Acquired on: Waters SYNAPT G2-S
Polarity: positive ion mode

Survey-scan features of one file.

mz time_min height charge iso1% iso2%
776.573 16.86 5.1e2 - - -
357.209 16.86 4.2e2 - - -
802.632 16.86 3.7e2 - - -
763.215 16.92 3.1e3 - - -
817.651 16.92 1.5e3 - - -
382.255 16.92 6.9e2 - - -
280.189 16.92 6.4e2 - - -
208.035 16.92 6.4e2 - - -
703.500 16.92 6.1e2 - - -
788.592 16.92 5.9e2 - - -
666.640 16.92 5.8e2 - - -
295.206 16.92 5.5e2 - - -
401.235 16.92 5.5e2 - - -
264.196 16.92 4.6e2 - - -
733.548 16.92 4.6e2 - - -
343.992 16.92 3.7e2 - - -
841.675 17.00 9.3e2 - - -
745.547 17.00 7.8e2 - - -
689.210 17.00 7.2e2 - - -
506.103 17.00 5.6e2 - - -
324.230 17.00 4.1e2 - - -
551.499 17.06 1.4e3 1 52 -
400.982 17.06 1.2e3 - - -
764.534 17.06 9.0e2 - - -
222.085 17.06 8.3e2 - - -
297.043 17.06 8.2e2 - - -
238.180 17.06 8.1e2 - - -
445.082 17.06 7.6e2 - - -
838.242 17.06 7.4e2 - - -
251.046 17.06 7.0e2 - - -
669.615 17.06 6.4e2 - - -
813.599 17.06 6.1e2 - - -
563.502 17.06 5.5e2 - - -
628.495 17.06 4.7e2 - - -
182.174 17.06 4.6e2 - - -
481.278 17.06 4.6e2 - - -
790.597 17.06 4.3e2 - - -
846.652 17.06 3.1e2 - - -
613.180 17.14 4.4e3 - - -
522.596 17.14 1.6e3 - - -
